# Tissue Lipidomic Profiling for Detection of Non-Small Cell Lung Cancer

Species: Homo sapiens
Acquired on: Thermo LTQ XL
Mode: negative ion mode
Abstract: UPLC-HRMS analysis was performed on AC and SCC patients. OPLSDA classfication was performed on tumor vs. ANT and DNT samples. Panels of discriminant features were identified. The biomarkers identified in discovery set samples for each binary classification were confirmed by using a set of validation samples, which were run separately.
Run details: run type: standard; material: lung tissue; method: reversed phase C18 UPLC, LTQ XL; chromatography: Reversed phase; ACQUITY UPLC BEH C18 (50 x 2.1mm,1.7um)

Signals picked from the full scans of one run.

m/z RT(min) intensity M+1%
187.941 10.27 2.9e4 -
145.022 10.27 2.8e4 -
254.068 10.27 2.5e4 -
195.050 10.29 2.8e4 -
378.918 10.29 2.8e4 -
161.071 10.29 2.6e4 -
176.961 10.31 4.8e4 -
212.082 10.31 3.3e4 -
181.062 10.31 3.0e4 -
283.191 10.31 2.7e4 -
235.926 10.31 2.6e4 -
247.921 10.31 2.2e4 -
134.046 10.33 4.0e4 -
328.066 10.33 2.8e4 -
177.018 10.34 3.5e4 -
293.050 10.34 3.5e4 -
242.068 10.34 2.3e4 -
205.025 10.36 2.5e4 -
411.073 10.36 2.5e4 -
219.051 10.36 2.3e4 -
138.030 10.38 4.0e4 -
176.825 10.38 3.4e4 -
271.074 10.38 3.3e4 -
229.072 10.38 3.0e4 -
218.905 10.38 2.9e4 -
272.058 10.38 2.9e4 -
144.991 10.38 2.9e4 -
219.067 10.40 3.9e4 -
157.086 10.40 3.0e4 -
139.002 10.40 2.8e4 -
265.054 10.40 2.7e4 -
131.043 10.42 3.8e4 -
199.849 10.42 3.8e4 -
147.038 10.42 3.6e4 -
471.983 10.42 3.2e4 -
164.034 10.44 3.9e4 -
207.975 10.44 2.9e4 -
295.047 10.44 2.9e4 -
180.030 10.46 5.1e4 -
169.040 10.46 3.8e4 -
302.820 10.46 3.6e4 -
822.531 10.46 3.0e4 -
219.031 10.46 2.9e4 -
148.039 10.46 2.3e4 -
224.046 10.48 4.3e4 -
248.973 10.48 3.9e4 -
207.041 10.48 2.9e4 -
243.052 10.48 2.2e4 -
259.813 10.50 2.8e4 -
282.034 10.50 2.7e4 -
324.942 10.52 3.2e4 -
134.023 10.52 2.9e4 -
242.057 10.52 2.9e4 -
240.041 10.52 2.8e4 -
118.991 10.52 2.7e4 -
103.039 10.52 2.3e4 -
214.025 10.54 3.7e4 -
160.998 10.54 3.2e4 -
168.066 10.54 2.7e4 -
183.038 10.54 2.1e4 -
271.045 10.56 4.8e4 -
234.078 10.56 4.6e4 -
187.041 10.56 3.4e4 -
219.067 10.56 3.3e4 -
253.073 10.56 3.3e4 -
373.142 10.56 2.9e4 -
136.003 10.56 2.5e4 -
230.047 10.58 3.9e4 -
119.946 10.58 3.5e4 -
141.045 10.58 3.4e4 -
131.024 10.58 3.3e4 -
187.941 10.58 2.9e4 -
152.045 10.58 2.7e4 -
151.014 10.58 2.6e4 -
304.055 10.60 3.8e4 -
252.089 10.60 3.4e4 -
117.044 10.60 3.3e4 -
119.034 10.60 3.1e4 -
369.121 10.62 2.7e4 -
355.953 10.62 2.2e4 -
445.073 10.64 4.1e4 -
210.883 10.64 3.5e4 -
204.030 10.64 2.9e4 -
206.071 10.64 2.8e4 -
274.045 10.64 2.6e4 -
281.842 10.64 2.5e4 -
822.530 10.64 2.5e4 -
219.051 10.64 2.2e4 -
276.053 10.64 2.0e4 -
111.007 10.66 4.4e4 -
162.892 10.66 3.0e4 -
252.024 10.66 3.0e4 -
259.062 10.66 2.9e4 -
157.014 10.66 2.6e4 -
297.854 10.68 3.9e4 -
223.133 10.68 3.2e4 -
127.014 10.68 3.1e4 -
235.073 10.70 3.6e4 -
159.038 10.70 3.5e4 -
179.045 10.70 3.2e4 -
259.074 10.70 2.8e4 -
203.046 10.70 2.7e4 -
218.056 10.70 2.2e4 -
172.097 10.74 3.3e4 -
343.066 10.74 2.7e4 -
210.067 10.76 4.9e4 -
240.031 10.76 4.5e4 -
380.086 10.76 4.4e4 -
173.071 10.76 3.5e4 -
172.998 10.76 3.4e4 -
204.041 10.76 3.2e4 -
667.063 10.76 2.8e4 -
192.041 10.76 2.7e4 -
153.018 10.76 2.6e4 -
119.946 10.78 3.9e4 -
354.704 10.78 2.4e4 -
193.035 10.79 3.0e4 -
117.044 10.81 3.4e4 -
276.089 10.81 2.6e4 -
235.926 10.83 4.4e4 -
125.899 10.83 3.5e4 -
164.064 10.83 3.5e4 -
313.736 10.83 3.0e4 -
199.849 10.83 2.7e4 -
221.800 10.83 2.3e4 -
205.025 10.83 2.3e4 -
131.043 10.85 4.0e4 -
156.019 10.85 3.4e4 -
202.025 10.85 3.2e4 -
166.050 10.87 2.7e4 -
471.983 10.89 3.1e4 -
134.023 10.89 3.0e4 -
210.049 10.89 3.0e4 -
200.082 10.89 2.9e4 -
247.921 10.89 2.8e4 -
187.014 10.91 3.9e4 -
141.074 10.91 3.4e4 -
355.029 10.91 3.3e4 -
295.228 10.91 2.9e4 -
352.708 10.91 2.6e4 -
112.003 10.93 4.4e4 -
293.050 10.93 3.3e4 -
296.050 10.93 2.5e4 -
246.078 10.95 3.4e4 -
316.948 10.95 2.6e4 -
299.259 10.95 2.3e4 -
146.071 10.97 3.6e4 -
226.016 10.97 3.3e4 -
136.003 10.97 3.2e4 -
219.031 10.97 2.9e4 -
477.084 10.97 2.5e4 -
176.825 10.99 3.4e4 -
172.062 10.99 3.0e4 -
150.066 10.99 2.3e4 -
216.031 11.01 3.5e4 -
431.141 11.01 3.4e4 -
229.036 11.01 2.8e4 -
233.083 11.01 2.7e4 -
139.002 11.03 4.2e4 -
261.813 11.03 3.2e4 -
278.068 11.03 2.7e4 -
373.141 11.03 2.1e4 -
206.071 11.05 3.4e4 -
265.073 11.05 3.2e4 -
217.073 11.05 3.1e4 -
378.918 11.05 2.7e4 -
160.998 11.05 2.7e4 -
133.022 11.07 2.9e4 -
157.014 11.07 2.6e4 -
163.039 11.07 2.5e4 -
667.063 11.09 3.0e4 -
455.069 11.09 2.3e4 -
255.023 11.11 2.3e4 -
214.025 11.13 4.0e4 -
300.089 11.13 3.3e4 -
207.975 11.13 2.9e4 -
310.931 11.13 2.6e4 -
320.050 11.13 2.2e4 -
189.066 11.13 2.1e4 -
253.073 11.15 3.8e4 -
219.067 11.15 3.6e4 -
255.052 11.15 2.7e4 -
173.117 11.15 2.3e4 -
117.008 11.15 2.2e4 -
228.160 11.17 3.5e4 -
199.849 11.17 3.2e4 -
255.072 11.17 2.6e4 -
152.063 11.17 2.5e4 -
319.066 11.17 2.4e4 -
119.946 11.19 3.2e4 -
125.899 11.19 3.2e4 -
111.007 11.19 2.9e4 -
240.052 11.19 2.4e4 -
125.023 11.21 4.8e4 -
151.039 11.21 3.6e4 -
264.053 11.21 3.4e4 -
228.041 11.21 3.1e4 -
252.024 11.21 3.0e4 -
151.014 11.21 2.9e4 -
256.063 11.21 2.5e4 -
